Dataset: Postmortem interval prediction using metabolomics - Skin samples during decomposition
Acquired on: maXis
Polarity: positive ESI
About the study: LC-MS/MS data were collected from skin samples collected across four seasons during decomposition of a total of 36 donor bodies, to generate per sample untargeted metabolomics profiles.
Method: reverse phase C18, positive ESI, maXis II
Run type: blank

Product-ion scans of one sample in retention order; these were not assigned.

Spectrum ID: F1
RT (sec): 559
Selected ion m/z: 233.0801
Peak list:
[233.033, 7] | [233.080, 100]
END

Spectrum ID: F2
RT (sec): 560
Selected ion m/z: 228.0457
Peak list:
[111.114, 25] | [209.159, 15] | [211.097, 20] | [228.042, 100]
END

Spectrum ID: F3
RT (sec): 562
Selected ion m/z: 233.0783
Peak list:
[109.078, 100] | [175.084, 80] | [231.133, 31]
END

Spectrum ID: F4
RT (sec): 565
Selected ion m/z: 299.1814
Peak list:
[141.123, 13] | [254.257, 11] | [263.240, 4] | [279.189, 13] | [281.158, 14] | [283.051, 8]
[299.179, 100]
END

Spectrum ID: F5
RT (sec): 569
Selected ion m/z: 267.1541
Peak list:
[135.116, 19] | [199.200, 10] | [209.116, 14] | [233.147, 14] | [239.188, 6] | [250.154, 9]
[265.118, 14] | [267.157, 100]
END

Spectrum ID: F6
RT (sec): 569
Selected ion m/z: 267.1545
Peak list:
[251.010, 5] | [267.158, 100]
END

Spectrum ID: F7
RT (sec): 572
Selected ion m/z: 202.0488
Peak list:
[125.094, 12] | [161.967, 12] | [202.050, 100]
END

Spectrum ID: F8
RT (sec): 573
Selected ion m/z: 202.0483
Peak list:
[158.055, 100]
END

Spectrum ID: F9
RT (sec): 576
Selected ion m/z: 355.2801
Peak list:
[297.245, 12] | [321.212, 12] | [337.225, 6] | [339.307, 10] | [352.946, 11] | [353.045, 9]
[355.284, 100]
END

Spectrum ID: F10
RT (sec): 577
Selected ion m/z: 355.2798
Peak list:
[95.087, 13] | [337.193, 10] | [353.197, 24] | [355.275, 100]
END

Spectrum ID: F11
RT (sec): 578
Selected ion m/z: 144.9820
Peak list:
[117.979, 9] | [121.943, 18] | [121.969, 100] | [131.958, 19]
END

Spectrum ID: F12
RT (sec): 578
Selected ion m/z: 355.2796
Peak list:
[294.182, 5] | [316.146, 4] | [330.987, 5] | [351.367, 6] | [355.282, 100]
END

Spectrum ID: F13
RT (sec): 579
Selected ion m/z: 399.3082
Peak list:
[174.970, 17] | [199.087, 17] | [271.107, 17] | [287.090, 16] | [337.098, 37] | [338.093, 18]
[338.121, 15] | [343.218, 20] | [381.359, 12] | [399.311, 100]
END

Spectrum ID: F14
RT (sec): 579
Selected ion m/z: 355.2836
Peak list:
[294.288, 24] | [316.041, 19] | [331.289, 23] | [337.278, 21] | [353.239, 21] | [355.283, 100]
END

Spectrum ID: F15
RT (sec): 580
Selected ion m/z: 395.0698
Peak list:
[99.118, 22] | [111.085, 15] | [117.071, 17] | [195.122, 57] | [199.030, 13] | [241.189, 9]
[295.067, 14] | [297.098, 17] | [333.217, 14] | [335.221, 12] | [337.088, 94] | [337.098, 100]
[338.161, 4] | [338.358, 5] | [339.122, 9] | [377.301, 14] | [377.338, 9] | [388.810, 14]
[395.066, 8]
END

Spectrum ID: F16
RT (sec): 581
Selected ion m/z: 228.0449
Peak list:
[105.034, 100] | [121.099, 84] | [127.079, 68] | [127.109, 29] | [149.025, 61] | [169.121, 33]
[186.998, 83] | [211.169, 66] | [222.974, 60]
END

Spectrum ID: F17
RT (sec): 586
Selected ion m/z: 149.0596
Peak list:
[148.091, 21] | [148.513, 9] | [149.032, 8] | [149.061, 100]
END

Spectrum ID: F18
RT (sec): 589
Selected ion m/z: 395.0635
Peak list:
[168.036, 9] | [215.099, 10] | [271.132, 9] | [333.293, 15] | [337.107, 100] | [338.106, 23]
[372.209, 7] | [377.297, 18] | [377.330, 9] | [378.296, 10]
END

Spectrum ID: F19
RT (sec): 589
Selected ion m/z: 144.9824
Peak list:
[103.953, 16] | [121.945, 11] | [121.965, 61] | [123.969, 14] | [144.980, 100]
END

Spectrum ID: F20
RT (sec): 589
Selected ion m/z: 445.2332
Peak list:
[101.066, 17] | [104.043, 17] | [177.024, 21] | [198.194, 12] | [233.077, 16] | [261.866, 6]
[287.104, 15] | [315.087, 19] | [333.107, 12] | [337.110, 17] | [372.229, 10] | [389.185, 14]
[442.168, 6] | [442.327, 12] | [443.315, 62] | [443.339, 36] | [445.239, 100]
END

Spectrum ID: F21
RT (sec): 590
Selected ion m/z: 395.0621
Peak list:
[80.945, 12] | [133.094, 6] | [142.160, 9] | [173.113, 10] | [195.118, 8] | [227.187, 2]
[300.005, 10] | [330.923, 5] | [334.387, 4] | [336.657, 3] | [337.062, 13] | [337.109, 100]
[338.408, 2] | [352.399, 3] | [377.270, 11] | [377.326, 15] | [377.355, 6] | [378.290, 11]
[393.312, 9]
END

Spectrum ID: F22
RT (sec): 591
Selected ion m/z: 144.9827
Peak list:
[103.948, 12] | [116.970, 13] | [121.968, 63] | [131.959, 5] | [132.968, 8] | [144.985, 100]
END

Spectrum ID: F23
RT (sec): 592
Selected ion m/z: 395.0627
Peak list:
[133.097, 8] | [226.109, 14] | [301.287, 28] | [337.044, 15] | [337.108, 100] | [337.376, 14]
[339.180, 13] | [341.904, 6] | [377.343, 11] | [393.182, 16] | [393.245, 12]
END

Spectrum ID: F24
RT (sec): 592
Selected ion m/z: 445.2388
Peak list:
[101.071, 41] | [132.105, 41] | [177.030, 33] | [179.068, 22] | [260.827, 18] | [289.094, 45]
[315.075, 58] | [316.123, 31] | [337.117, 33] | [381.212, 25] | [389.174, 100] | [404.093, 14]
[408.944, 19] | [411.041, 12] | [443.325, 79] | [443.540, 9]
END

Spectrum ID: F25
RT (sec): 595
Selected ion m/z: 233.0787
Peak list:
[157.038, 4] | [170.057, 3] | [173.101, 7] | [188.090, 7] | [207.107, 2] | [233.078, 100]
END

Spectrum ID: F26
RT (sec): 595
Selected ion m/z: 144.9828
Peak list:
[105.943, 8] | [121.941, 12] | [121.967, 100] | [123.961, 15] | [131.951, 31]
END

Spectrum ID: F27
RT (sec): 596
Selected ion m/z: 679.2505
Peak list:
[158.957, 4] | [200.951, 13] | [226.947, 12] | [242.909, 3] | [243.087, 10] | [268.856, 4]
[336.923, 7] | [337.021, 4] | [337.104, 52] | [338.113, 4] | [342.184, 4] | [365.076, 10]
[365.137, 100] | [366.093, 7] | [366.138, 22] | [367.131, 7] | [404.895, 17] | [431.963, 4]
[456.816, 5] | [472.880, 4] | [472.911, 7] | [475.017, 3] | [540.847, 8] | [540.895, 6]
[592.805, 4] | [608.862, 3] | [644.459, 4] | [677.585, 3]
END

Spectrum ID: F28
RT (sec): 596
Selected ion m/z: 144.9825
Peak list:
[103.957, 5] | [121.885, 3] | [121.967, 100] | [122.968, 2] | [123.969, 6] | [131.874, 3]
[131.960, 14] | [144.981, 61]
END

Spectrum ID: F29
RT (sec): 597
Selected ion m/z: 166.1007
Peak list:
[123.887, 25] | [124.047, 25] | [124.087, 100] | [125.080, 64] | [148.084, 19] | [149.089, 42]
END

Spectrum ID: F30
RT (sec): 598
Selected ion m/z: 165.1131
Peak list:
[98.959, 12] | [101.963, 9] | [105.018, 9] | [107.059, 13] | [113.964, 3] | [117.993, 14]
[118.961, 14] | [124.089, 32] | [125.085, 23] | [125.988, 13] | [147.060, 18] | [148.070, 12]
[148.085, 21] | [149.083, 14] | [161.983, 12] | [162.007, 25] | [165.110, 100]
END

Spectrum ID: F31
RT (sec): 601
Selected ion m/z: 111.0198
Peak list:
[77.999, 8] | [87.003, 100] | [88.996, 11] | [95.986, 8] | [96.011, 20] | [97.003, 8]
[98.963, 11] | [99.012, 89] | [99.951, 12] | [100.007, 12] | [100.948, 8] | [105.016, 19]
[106.965, 8] | [108.959, 14] | [109.092, 5]
END

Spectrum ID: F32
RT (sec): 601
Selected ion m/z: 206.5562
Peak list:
[84.945, 4] | [96.045, 4] | [105.012, 4] | [105.034, 100] | [106.034, 11] | [115.945, 4]
[125.990, 13] | [129.993, 7] | [131.972, 3] | [143.999, 7] | [146.077, 2] | [159.966, 7]
[162.005, 16] | [175.077, 5] | [182.972, 5] | [184.892, 7] | [188.921, 8] | [195.007, 15]
[197.009, 10] | [200.982, 12] | [204.908, 6]
END
